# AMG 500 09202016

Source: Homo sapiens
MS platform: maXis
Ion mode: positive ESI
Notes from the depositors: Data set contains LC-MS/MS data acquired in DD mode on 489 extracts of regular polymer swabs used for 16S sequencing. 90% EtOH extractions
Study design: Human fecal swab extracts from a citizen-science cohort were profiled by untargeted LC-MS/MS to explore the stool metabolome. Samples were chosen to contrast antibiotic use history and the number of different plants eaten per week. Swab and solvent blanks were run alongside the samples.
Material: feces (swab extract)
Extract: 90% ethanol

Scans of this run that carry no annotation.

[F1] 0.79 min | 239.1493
strong (>30%): 85.1024 89.0585 133.0848
medium (5-30%): 81.0721 97.0616 105.0461 107.0768 134.0890 151.0975 151.9167 157.0096 170.9396 177.1059 200.0164 209.9773 214.9345 223.1119 234.0549

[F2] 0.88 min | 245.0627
strong (>30%): 245.0624
medium (5-30%): 84.9567 125.0943 184.9543 185.9301 226.1847 231.0245 233.9790

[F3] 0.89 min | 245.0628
strong (>30%): 245.0632
medium (5-30%): 102.0934 133.9658 192.9464 194.0329 198.1238 201.1431 202.9734 209.1189 215.8982 216.0539 226.9902
weak (<5%): 209.1891

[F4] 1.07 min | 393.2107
strong (>30%): 393.2090
medium (5-30%): 149.0234 167.0296 227.0321 325.1439 347.1877 387.0495
weak (<5%): 154.9488 219.0261 225.0213 236.0076 307.1304 317.9377 325.0062 332.8472 334.2179 346.1888 346.2276

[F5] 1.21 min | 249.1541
strong (>30%): 136.0734
medium (5-30%): 137.0767 138.0493 153.0020 154.0802 161.0961 208.9425 215.0249 238.9351 243.0354 243.9300 249.1508
weak (<5%): 134.9747

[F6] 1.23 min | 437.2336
strong (>30%): 437.2338
medium (5-30%): 132.9897 177.9790 188.9211 216.9657 233.0983 267.8749 278.0992 299.8456 312.0849 313.2009 317.1529 321.1220 334.8893 367.0059 373.2254 374.8840 377.2461

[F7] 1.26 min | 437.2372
strong (>30%): 437.2405
medium (5-30%): 129.0211 171.0078 173.9985 209.0260 236.8317 258.9229 261.1325 288.2668 300.9507 307.1681 307.7061 315.2356 339.2213 348.1875 355.1585 371.7910 397.2117

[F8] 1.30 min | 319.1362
strong (>30%): 319.1353
medium (5-30%): 84.0888 123.0778 171.1327 181.0343 195.1102 202.0822 205.0467 241.1711 258.0589 259.1158 262.1375 263.0543 273.9744 299.2061 303.1541 317.1208 317.1963

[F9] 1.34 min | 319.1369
strong (>30%): 319.1383
medium (5-30%): 87.0406 187.0762 195.0216 200.1520 225.0605 228.0434 234.0638 250.0865 259.1105 260.1250 261.1299 277.2087 279.0126 279.2209 297.0488 317.1147 317.2020

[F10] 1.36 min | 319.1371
strong (>30%): 319.1354
medium (5-30%): 117.0427 120.0620 136.0672 151.0341 164.9245 169.0650 186.9313 228.9258 236.0030 239.0880 244.0540 248.9670 249.0334 257.2966 259.1122 316.1496 317.1882

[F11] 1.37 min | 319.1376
strong (>30%): 259.1153 319.1377
medium (5-30%): 89.0568 97.9666 111.1152 123.1150 169.0363 178.9677 216.9731 227.2005 230.1848 235.9850 264.9142 297.0058 299.0759 303.1431 313.0127 317.2150

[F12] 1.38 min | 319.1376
strong (>30%): 319.1347
medium (5-30%): 85.1033 95.0481 123.1176 131.0699 159.0289 189.0445 191.0339 198.1550 229.0725 234.0191 259.1263 259.9095 272.1041 285.2065 297.0260 317.1143 317.1687

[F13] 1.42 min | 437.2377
strong (>30%): 437.2385
medium (5-30%): 112.9884 159.9851 227.2057 241.0150 266.8321 317.2014 320.9533 321.1273 334.9071 335.1693 342.2339 351.0001 374.2296 377.1513 389.0020 389.2737 414.2115

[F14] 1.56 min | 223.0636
strong (>30%): 158.8056 223.0617
medium (5-30%): 79.0510 89.0600 97.0978 113.9614 118.0383 131.9753 141.9624 160.0112 160.9399 160.9738 180.9881 191.2275 191.9465 205.0805 207.0190

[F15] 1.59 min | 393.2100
strong (>30%): 393.2110
medium (5-30%): 149.0220 167.0332 191.1727 201.0171 277.0948 279.0726 349.8974 359.8595
weak (<5%): 126.9883 179.0538 210.9057 217.0104 230.1463 280.0947 285.1695 324.9809 388.8947

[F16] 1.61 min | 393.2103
strong (>30%): 149.0224 393.2051
medium (5-30%): 131.0802 174.0133 207.0632 281.1035 294.1511 297.0135 303.1891 309.1577 317.0002 319.2052 333.2390 345.2077 347.1808 348.1848 349.1321 391.1865

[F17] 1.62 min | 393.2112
strong (>30%): 393.2095
medium (5-30%): 121.0281 149.0216 159.1204 179.0491 226.0656 227.9607 276.9221 279.0972 307.1390 329.1819 347.1850 359.2612 389.2485
weak (<5%): 150.0287 287.8101 308.8802 322.7676

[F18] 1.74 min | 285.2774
strong (>30%): 285.2785
medium (5-30%): 81.0679 103.0352 113.0588 126.1309 133.0858 143.1037 148.9901 151.0434 171.1434 181.1654 182.1569 205.1766 215.0462 226.0389 232.9798 239.1601 243.2329

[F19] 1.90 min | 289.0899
strong (>30%): 289.0894
medium (5-30%): 185.0727 211.0665 216.1486 217.1620 225.0598 239.0179 248.9005 249.0722 260.1302 264.9249 268.1074 279.1079 282.8799 287.1172 287.2796

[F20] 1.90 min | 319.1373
strong (>30%): 319.1337
medium (5-30%): 81.0337 108.0553 126.0534 129.1302 150.0108 156.8867 159.1001 179.9916 228.9090 238.7590 255.1187 261.1316 271.1706 275.1101 285.1072 317.1217 317.1716

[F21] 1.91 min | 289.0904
strong (>30%): 289.0921
medium (5-30%): 105.0373 113.0582 114.9708 136.9334 174.0794 179.1422 180.0741 229.1832 243.0475 259.8965 265.1618 266.9055 271.1183 281.9809
weak (<5%): 274.0406

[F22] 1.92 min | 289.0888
strong (>30%): 289.0897
medium (5-30%): 126.0917 129.0097 163.0040 191.9681 197.0181 209.9547 227.1956 243.0873 245.1046
weak (<5%): 146.9048 216.0536

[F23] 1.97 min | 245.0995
strong (>30%): 84.9581 105.0711 107.0478 113.0257 116.0001 146.9582 209.0325 226.1811 228.2020
medium (5-30%): 105.0327

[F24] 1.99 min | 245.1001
strong (>30%): 245.1002
medium (5-30%): 84.0790 97.9905 98.9725 144.0593 158.9809 173.1302 181.1616 190.0838 207.1241 222.9333 226.1978

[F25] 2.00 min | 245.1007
strong (>30%): 245.1010
medium (5-30%): 107.0897 137.1350 149.1285 155.0585 168.8892 171.0984 202.9756 205.0322 209.9429
weak (<5%): 151.1678 166.9947

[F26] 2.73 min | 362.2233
strong (>30%): 89.0588 102.0670 133.0851
medium (5-30%): 80.0535 87.0428 124.0802 146.0930 155.0986 177.1112
weak (<5%): 90.0625 107.0702 111.0726 131.0702 134.0889 164.1054 221.1385

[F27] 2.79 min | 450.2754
strong (>30%): 89.0588 133.0856 177.1112
medium (5-30%): 80.0536 87.0426 90.0627 102.0669 111.0732 124.0803 146.0933 155.0989 164.1045
weak (<5%): 107.0700 131.0692 134.0888 221.1386 283.1720

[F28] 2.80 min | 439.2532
strong (>30%): 89.0585 133.0851 437.2362
medium (5-30%): 87.0419 103.0376 124.0800 144.0772 155.0994 166.0892 177.1128 221.1398 283.1767
weak (<5%): 80.0529 102.0652 111.0755 178.1138 210.1213 265.1603

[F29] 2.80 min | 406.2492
strong (>30%): 89.0587 133.0851 177.1110
medium (5-30%): 80.0523 87.0417 102.0659 109.0575 115.0361 124.0781 134.0905 146.0953 155.0933 194.1148 239.1475 243.1051
weak (<5%): 142.0914 315.1414 390.1356

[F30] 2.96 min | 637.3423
strong (>30%): 637.3380
medium (5-30%): 87.0428 89.0591 133.0858 177.1119
weak (<5%): 90.0614 113.0591 134.0890 143.0831 155.0999 166.0912 178.1127 188.1011 199.1263 375.2015 419.2297 527.3405 634.3304

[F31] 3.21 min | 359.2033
strong (>30%): 359.2032
medium (5-30%): 105.0688 109.1030 123.1209 143.0924 179.1085 193.0508 195.1441 224.0447 297.0753 348.1814 348.6837 357.1856
weak (<5%): 120.0052 133.0802 147.0666 189.0440 357.2746

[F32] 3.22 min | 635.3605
strong (>30%): 635.3597
medium (5-30%): 89.0583 199.1337
weak (<5%): 83.0883 87.0443 119.0836 124.0808 131.0727 133.0837 144.0763 177.1111 197.7750 200.1323 437.2253 463.2464 471.1331 632.3773 632.4041

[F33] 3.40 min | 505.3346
strong (>30%): 505.3365
medium (5-30%): 89.0584 133.0856 201.1314 331.2155 503.2373 503.3141
weak (<5%): 83.0457 117.0664 119.0827 131.0842 137.1306 159.1194 199.1311 202.1293 205.1211 262.1541 349.1924

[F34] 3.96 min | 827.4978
strong (>30%): 827.4984
medium (5-30%): 171.1380 823.5457
weak (<5%): 89.0594 131.0699 133.0847 134.0876 172.1420 173.1443 177.1101 199.1339 274.2766 277.2095 806.5170 807.5349 823.4286 824.5420 825.5421

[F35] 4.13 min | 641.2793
strong (>30%): 639.2986 641.2791
medium (5-30%): 129.0693 199.1489 579.2809 581.2552
weak (<5%): 79.0530 105.0699 117.0690 131.0850 143.0853 157.1008 253.2154 259.1688 341.1727 459.2299 519.2583 582.2560

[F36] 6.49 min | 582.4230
strong (>30%): 255.2328
medium (5-30%): 256.2352 582.4196
weak (<5%): 89.0581

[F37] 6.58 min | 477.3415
strong (>30%): 255.2316
medium (5-30%): 256.2371 283.2628
weak (<5%): 89.0582

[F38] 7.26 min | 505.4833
strong (>30%): 283.3240
medium (5-30%): 133.1147 284.3282 311.3618 312.3665
weak (<5%): 89.0774

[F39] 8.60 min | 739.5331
strong (>30%): 739.5329
medium (5-30%): 171.1381 227.1995 228.2040
weak (<5%): 117.0908 172.1422 199.1674 255.2344 283.2631 284.2660 309.2805 310.2793 311.2945 457.2814 595.4161 735.5933 736.5942 737.5947

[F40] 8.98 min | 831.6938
strong (>30%): 283.2634 311.2946 829.6013
medium (5-30%): 284.2668 312.2987

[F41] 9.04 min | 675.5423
strong (>30%): 227.2005 255.2322
medium (5-30%): 199.1692 228.2045 256.2364 283.2639
weak (<5%): 284.2681

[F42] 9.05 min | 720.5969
strong (>30%): 227.2010 255.2320 720.6002
medium (5-30%): 171.1384 199.1703 228.2043 256.2341 283.2643 311.2947
weak (<5%): 309.2809 312.3000

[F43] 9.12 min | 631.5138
strong (>30%): 227.2014 255.2314
medium (5-30%): 171.1373 199.1665 228.2041 256.2332 283.2628 311.2932 312.2957
weak (<5%): 95.0842 200.1719 284.2664

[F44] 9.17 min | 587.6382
strong (>30%): 227.2584 255.2967
medium (5-30%): 199.2192 228.2626 256.2995 283.3348

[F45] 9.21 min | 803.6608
strong (>30%): 283.2632
medium (5-30%): 255.2323 284.2671 311.2947
weak (<5%): 312.2972

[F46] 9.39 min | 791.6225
strong (>30%): 227.2000 255.2313 283.2622
medium (5-30%): 199.1697 228.2031 256.2330 284.2654 311.2951
weak (<5%): 200.1708 312.2948

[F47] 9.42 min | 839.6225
strong (>30%): 839.6231
medium (5-30%): 227.2011 283.2614 836.6777 837.6863
weak (<5%): 228.2027 255.2334 284.2648 309.2769 310.2803 311.2860 557.3685 639.4449 835.6668

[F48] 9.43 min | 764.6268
strong (>30%): 227.2015 255.2321 283.2643 764.6277
medium (5-30%): 199.1685 228.2045 256.2321 284.2646 311.2935 513.3403
weak (<5%): 569.4092

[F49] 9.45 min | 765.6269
strong (>30%): 227.2018 283.2635 765.6240
medium (5-30%): 199.1696 228.2044 255.2331 284.2658 311.2951
weak (<5%): 229.2067 256.2371 309.2805 312.2961 469.3194 481.3348 543.3600 557.5358 751.7076 763.5295

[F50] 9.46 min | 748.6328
strong (>30%): 227.2008 748.6329
medium (5-30%): 255.2341 256.2353 283.2639 284.2654 311.2952
weak (<5%): 80.0489 85.1037 87.0443 109.8663 156.1055 199.1667 210.8653 228.2094 299.2674 313.3078 745.5029

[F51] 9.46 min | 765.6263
strong (>30%): 765.6248
medium (5-30%): 227.2016 255.2328 283.2650
weak (<5%): 109.0983 137.0974 171.1384 199.1687 228.2035 284.2674 311.2961 312.2991 335.1866 687.1710 761.7034 762.6749 763.5152 763.6397

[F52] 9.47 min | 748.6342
strong (>30%): 748.6340
medium (5-30%): 227.2020 255.2319 283.2647 284.2683
weak (<5%): 109.1063 165.8452 199.1697 200.1758 228.2050 256.2363 272.2327 309.2828 311.3028 312.2902 313.3136 339.3383 746.6437

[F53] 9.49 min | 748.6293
strong (>30%): 227.2022 283.2638 748.6297
medium (5-30%): 228.2021 255.2316 284.2698 309.2759 312.2994 746.6376
weak (<5%): 199.1673 256.2360 301.2938 310.2808 311.2906 551.3589 701.4817 745.4209 745.5123

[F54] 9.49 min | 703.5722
strong (>30%): 227.2018 255.2328 283.2625
medium (5-30%): 199.1677 228.2038 256.2370 284.2713 311.2959
weak (<5%): 95.0866

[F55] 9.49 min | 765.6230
strong (>30%): 765.6234
medium (5-30%): 227.2004 255.2302 283.2639 284.2670
weak (<5%): 199.1651 228.2042 311.2990 479.6559 509.3787 569.3962 696.7621 738.2016 745.6482 759.8898 761.6713 763.4865 763.6434

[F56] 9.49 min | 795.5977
strong (>30%): 795.5982
medium (5-30%): 227.2012 284.2703 791.6332 792.6600 793.6655
weak (<5%): 153.0919 228.1547 228.2048 233.1775 249.1039 255.2277 256.2358 283.2713 310.2919 578.5397 792.5787 793.8030

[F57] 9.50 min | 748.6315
strong (>30%): 227.1997 255.2333 283.2639 309.2797 748.6341
medium (5-30%): 199.1703 206.1229 228.2095 238.8314 256.2361 284.2674 300.2661 310.2798 311.2999 312.2998 581.4731 746.6176 746.9810

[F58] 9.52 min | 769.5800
strong (>30%): 765.6195 766.6239 769.5780
medium (5-30%): 309.2782 311.2966 767.6288
weak (<5%): 89.0569 109.0998 197.0103 227.2079 310.2784 312.3007 313.1843 740.1530 764.1737 765.4100 766.9659 767.5704

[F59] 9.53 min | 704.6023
strong (>30%): 283.2614 704.6035
medium (5-30%): 97.1022 115.0750 117.0896 134.0972 176.1046 190.1253 227.1994 227.2865 233.1865 255.2310 271.1979 284.2641 320.2991 607.3842 701.6747 702.5349

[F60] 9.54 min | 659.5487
strong (>30%): 227.2010 255.2319 283.2647
medium (5-30%): 228.2084 256.2365 284.2675
weak (<5%): 81.0682 117.0872 199.1746
